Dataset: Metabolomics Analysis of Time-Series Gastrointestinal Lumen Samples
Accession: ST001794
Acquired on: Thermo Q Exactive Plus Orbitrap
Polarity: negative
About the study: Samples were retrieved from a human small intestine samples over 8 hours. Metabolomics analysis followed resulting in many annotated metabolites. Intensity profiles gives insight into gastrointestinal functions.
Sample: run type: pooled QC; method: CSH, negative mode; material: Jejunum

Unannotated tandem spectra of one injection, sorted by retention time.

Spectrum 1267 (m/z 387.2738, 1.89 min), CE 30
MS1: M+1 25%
75.512:28 76.457:26 92.603:28 99.637:28 124.758:29 198.097:100 254.989:33

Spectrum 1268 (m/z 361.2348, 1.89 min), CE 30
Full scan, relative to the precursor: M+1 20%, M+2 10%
279.232:100 361.235:14

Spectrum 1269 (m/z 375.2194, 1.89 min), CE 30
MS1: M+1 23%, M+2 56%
197.182:2 279.232:100 314.873:2

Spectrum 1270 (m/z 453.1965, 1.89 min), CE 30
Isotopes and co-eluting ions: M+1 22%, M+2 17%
154.946:73 172.956:100 279.232:23

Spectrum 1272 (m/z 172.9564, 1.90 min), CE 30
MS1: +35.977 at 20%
154.946:100 172.956:18

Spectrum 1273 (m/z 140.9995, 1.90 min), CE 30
92.970:100 96.088:95

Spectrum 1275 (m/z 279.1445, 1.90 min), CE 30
279.158:1 279.232:100 279.327:1

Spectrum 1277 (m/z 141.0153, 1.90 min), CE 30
99.053:63 119.951:60 128.016:61 141.018:100

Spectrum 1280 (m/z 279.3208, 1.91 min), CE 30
279.160:1 279.177:1 279.232:100 279.305:1 279.324:1

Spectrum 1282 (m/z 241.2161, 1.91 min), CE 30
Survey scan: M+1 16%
197.885:2 241.216:100

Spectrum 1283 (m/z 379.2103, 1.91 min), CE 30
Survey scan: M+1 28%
78.964:2 98.970:55 279.232:100 280.235:8 281.239:10

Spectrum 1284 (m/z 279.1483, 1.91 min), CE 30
261.220:100

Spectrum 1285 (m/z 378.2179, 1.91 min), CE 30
279.232:36 280.235:100

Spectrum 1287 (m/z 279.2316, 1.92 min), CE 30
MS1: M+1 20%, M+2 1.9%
279.232:100 279.289:1 279.307:1

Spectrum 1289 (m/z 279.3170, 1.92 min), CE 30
279.160:1 279.175:1 279.232:100 279.289:1 279.307:1 279.322:1

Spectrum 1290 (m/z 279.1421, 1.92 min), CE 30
279.136:1 279.232:100 279.290:1 279.305:1

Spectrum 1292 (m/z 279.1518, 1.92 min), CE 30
261.221:100

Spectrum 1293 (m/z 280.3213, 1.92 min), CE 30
70.057:100 70.062:60

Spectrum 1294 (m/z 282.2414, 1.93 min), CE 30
70.558:1 282.241:100

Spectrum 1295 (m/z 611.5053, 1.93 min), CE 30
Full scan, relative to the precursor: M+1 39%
279.232:100

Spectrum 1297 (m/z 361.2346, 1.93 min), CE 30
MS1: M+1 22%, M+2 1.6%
279.232:100 361.235:14

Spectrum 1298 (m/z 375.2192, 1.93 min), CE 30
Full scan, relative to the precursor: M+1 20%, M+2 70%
279.232:100

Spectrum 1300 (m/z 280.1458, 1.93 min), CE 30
70.057:100 70.062:47

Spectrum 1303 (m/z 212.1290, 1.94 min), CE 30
92.049:33 134.027:7 136.042:23 141.000:30 146.096:46 148.111:100 156.011:21

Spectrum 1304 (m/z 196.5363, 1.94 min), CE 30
79.956:80 81.075:82 119.906:78 138.065:77 140.171:84 151.804:97 157.985:87 159.975:82 167.875:76 168.894:100 172.911:82 181.001:85 185.214:84 193.211:78

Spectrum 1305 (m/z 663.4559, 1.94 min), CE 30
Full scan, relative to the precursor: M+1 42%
279.232:100 361.235:31 581.453:29

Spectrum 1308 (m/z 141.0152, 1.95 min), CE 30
79.852:61 95.228:62 133.581:63 141.019:100

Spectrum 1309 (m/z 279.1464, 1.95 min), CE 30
279.141:1 279.232:100 279.304:1

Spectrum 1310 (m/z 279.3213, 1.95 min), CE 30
279.157:1 279.232:100

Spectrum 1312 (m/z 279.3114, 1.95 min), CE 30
279.140:1 279.157:1 279.232:100 279.289:1 279.304:1

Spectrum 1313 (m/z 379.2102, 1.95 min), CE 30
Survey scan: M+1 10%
78.964:4 98.970:61 279.232:100 280.235:7 281.238:12

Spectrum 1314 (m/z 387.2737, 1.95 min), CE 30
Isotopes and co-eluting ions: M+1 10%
73.135:26 73.719:23 78.114:23 79.485:21 81.723:30 87.331:22 90.779:24 112.698:22 143.376:25 197.892:100 304.209:27

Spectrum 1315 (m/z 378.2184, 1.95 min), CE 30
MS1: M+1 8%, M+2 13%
279.232:34 280.235:100

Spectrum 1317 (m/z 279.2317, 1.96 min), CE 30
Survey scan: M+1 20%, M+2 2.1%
279.162:1 279.232:100 279.307:1 279.316:1

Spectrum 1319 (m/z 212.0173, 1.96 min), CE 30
92.049:31 136.042:25 141.000:35 146.096:46 148.111:100 156.011:20

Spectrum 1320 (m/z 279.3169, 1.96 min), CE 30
261.221:86 279.318:100

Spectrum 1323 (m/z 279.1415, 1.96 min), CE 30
279.232:100 279.306:1

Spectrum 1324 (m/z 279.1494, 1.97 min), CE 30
279.139:1 279.232:100 279.304:1

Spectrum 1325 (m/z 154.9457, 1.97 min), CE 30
92.130:1 154.946:100

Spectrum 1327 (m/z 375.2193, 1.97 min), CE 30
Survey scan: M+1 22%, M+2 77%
198.100:2 279.232:100

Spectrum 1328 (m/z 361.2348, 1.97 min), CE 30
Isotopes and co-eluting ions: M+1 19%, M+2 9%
279.232:100 361.234:15

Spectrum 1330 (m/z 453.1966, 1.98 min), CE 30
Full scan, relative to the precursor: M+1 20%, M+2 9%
154.946:67 172.956:100 279.233:20

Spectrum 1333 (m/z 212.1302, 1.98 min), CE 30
92.049:30 134.026:6 136.042:22 141.000:33 146.096:47 148.111:100 156.011:22

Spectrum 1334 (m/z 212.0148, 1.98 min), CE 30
92.049:33 134.026:6 136.042:22 141.000:29 146.096:47 148.112:100 156.011:26

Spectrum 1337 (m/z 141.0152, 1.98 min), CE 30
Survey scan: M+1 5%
79.698:78 83.848:71 92.912:80 123.241:80 141.018:100

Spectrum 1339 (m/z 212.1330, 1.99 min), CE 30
92.049:28 136.042:26 141.000:34 146.096:50 148.111:100 156.011:22

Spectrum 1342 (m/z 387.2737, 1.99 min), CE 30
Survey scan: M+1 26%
92.011:56 141.015:100 222.932:73 228.897:62 329.247:67

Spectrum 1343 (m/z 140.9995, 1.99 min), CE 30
78.893:91 89.967:100

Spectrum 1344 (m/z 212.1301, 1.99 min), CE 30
92.049:33 136.042:27 141.000:38 146.096:52 148.111:100 156.011:24

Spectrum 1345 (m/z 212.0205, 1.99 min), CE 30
92.049:30 134.026:5 136.042:22 141.000:33 146.096:48 148.111:100 156.011:22

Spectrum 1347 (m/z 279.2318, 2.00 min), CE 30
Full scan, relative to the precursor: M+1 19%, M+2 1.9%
279.232:100

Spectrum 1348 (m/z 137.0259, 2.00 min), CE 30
76.969:25 94.979:100

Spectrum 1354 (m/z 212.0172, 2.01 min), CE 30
92.049:32 134.027:6 136.042:25 141.000:34 146.096:53 148.112:100 156.011:22 212.013:8

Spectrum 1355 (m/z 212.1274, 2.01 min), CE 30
92.049:28 134.027:5 136.042:22 141.000:31 146.096:49 148.112:100 156.011:21

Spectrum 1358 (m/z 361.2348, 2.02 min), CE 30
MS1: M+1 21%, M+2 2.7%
197.914:2 197.935:4 279.232:100 361.235:14

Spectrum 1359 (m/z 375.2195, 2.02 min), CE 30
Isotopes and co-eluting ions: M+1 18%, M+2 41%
197.120:15 217.001:3 274.880:15 279.199:5 279.232:100 292.889:10 304.207:4 314.871:19 332.880:3 361.262:3

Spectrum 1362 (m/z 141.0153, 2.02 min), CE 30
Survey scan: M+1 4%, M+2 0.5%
83.085:80 116.811:93 141.019:100

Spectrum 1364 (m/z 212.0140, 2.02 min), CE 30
92.049:29 136.042:21 141.000:32 146.096:47 148.111:100 156.011:24

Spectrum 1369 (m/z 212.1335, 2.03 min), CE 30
92.049:32 134.027:7 136.042:26 141.000:34 146.096:51 148.111:100 156.011:25

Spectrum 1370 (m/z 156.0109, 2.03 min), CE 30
78.966:1 78.972:2 79.979:1 92.049:44 98.058:1 156.011:100

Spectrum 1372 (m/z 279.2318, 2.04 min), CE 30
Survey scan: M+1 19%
279.232:100 279.306:1

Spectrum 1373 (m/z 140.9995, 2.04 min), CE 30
112.154:100

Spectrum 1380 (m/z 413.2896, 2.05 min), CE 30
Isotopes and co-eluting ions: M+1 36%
125.842:17 202.950:20 288.880:72 330.891:100 338.910:19 352.873:22

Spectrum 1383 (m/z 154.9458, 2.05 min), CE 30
72.991:1 154.946:100

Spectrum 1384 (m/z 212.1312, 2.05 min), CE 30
92.049:33 134.027:6 136.042:25 141.000:38 146.096:49 148.111:100 156.011:25

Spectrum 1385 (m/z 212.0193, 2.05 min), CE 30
92.049:29 136.042:24 141.000:32 146.096:53 148.111:100 156.011:25

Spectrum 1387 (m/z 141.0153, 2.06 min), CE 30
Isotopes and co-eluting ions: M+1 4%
89.565:80 93.836:74 100.082:74 141.019:100

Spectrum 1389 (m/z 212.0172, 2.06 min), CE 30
92.049:32 134.027:5 136.042:23 141.000:32 146.096:50 148.111:100 156.011:23 197.922:6

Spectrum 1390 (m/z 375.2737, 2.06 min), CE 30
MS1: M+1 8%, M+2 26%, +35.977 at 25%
172.171:5 174.121:5 184.888:5 191.050:5 198.175:5 202.948:5 217.000:9 274.881:51 279.232:100 292.890:23 314.872:45 332.882:6 352.424:5 372.737:6

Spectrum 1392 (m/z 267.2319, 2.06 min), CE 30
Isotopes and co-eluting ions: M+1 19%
267.162:1 267.232:100 267.321:1

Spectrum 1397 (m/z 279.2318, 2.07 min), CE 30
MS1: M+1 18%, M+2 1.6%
261.221:1 279.232:100

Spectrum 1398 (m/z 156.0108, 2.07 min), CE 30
78.972:2 79.980:4 92.049:48 156.011:100

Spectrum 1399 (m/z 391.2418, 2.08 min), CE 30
309.360:52 329.024:46 330.893:84 331.266:100 379.938:43

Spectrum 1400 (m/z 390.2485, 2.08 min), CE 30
91.084:64 163.058:76 196.992:74 202.952:100 238.760:65 259.157:58

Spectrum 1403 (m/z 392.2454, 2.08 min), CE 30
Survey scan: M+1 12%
88.044:75 115.052:82 250.170:83 290.900:83 332.269:100

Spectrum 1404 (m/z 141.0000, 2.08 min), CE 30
76.956:81 79.817:71 91.630:77 135.313:100

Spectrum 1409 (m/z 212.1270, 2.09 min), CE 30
92.049:32 134.027:5 136.042:23 141.000:30 146.096:46 148.112:100 156.011:21 212.124:7

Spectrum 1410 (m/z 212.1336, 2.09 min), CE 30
92.049:31 136.042:26 141.000:35 146.096:47 148.111:100 156.011:24

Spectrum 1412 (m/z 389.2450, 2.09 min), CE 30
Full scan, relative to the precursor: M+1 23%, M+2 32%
120.403:56 145.596:66 201.437:100 226.559:61

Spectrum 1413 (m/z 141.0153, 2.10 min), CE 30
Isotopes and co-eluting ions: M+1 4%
73.019:53 141.019:100

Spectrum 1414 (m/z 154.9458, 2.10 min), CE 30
72.992:1 104.114:1 106.113:1 107.866:1 148.939:1 154.946:100

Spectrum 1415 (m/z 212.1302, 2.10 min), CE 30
92.049:27 134.026:6 136.042:24 141.000:30 146.096:46 148.111:100 156.011:23

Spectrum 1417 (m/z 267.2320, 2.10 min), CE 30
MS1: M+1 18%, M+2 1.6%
267.232:100 267.301:1

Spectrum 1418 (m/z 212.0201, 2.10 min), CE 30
92.049:30 134.027:5 136.042:23 141.000:34 146.096:52 148.112:100 156.011:22

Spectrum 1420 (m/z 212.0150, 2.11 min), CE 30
92.049:28 134.027:5 136.042:23 141.000:31 146.096:48 148.112:100 156.011:24

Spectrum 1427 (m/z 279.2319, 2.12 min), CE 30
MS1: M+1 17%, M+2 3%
279.137:1 279.232:100 279.305:1

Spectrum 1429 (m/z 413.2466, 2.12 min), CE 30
93.552:88 107.093:89 156.609:91 174.602:95 181.890:96 301.458:100

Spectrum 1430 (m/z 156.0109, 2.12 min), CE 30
78.972:1 79.979:4 92.049:45 153.026:1 156.011:100

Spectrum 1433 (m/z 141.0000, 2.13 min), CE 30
70.166:76 81.018:89 86.475:76 93.542:79 116.404:100

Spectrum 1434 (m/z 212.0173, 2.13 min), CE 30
92.049:29 134.026:6 136.042:23 141.000:31 146.096:43 148.112:100 156.011:19

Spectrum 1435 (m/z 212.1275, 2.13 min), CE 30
92.049:33 134.026:5 136.042:28 141.000:33 146.096:43 148.112:100 156.011:21
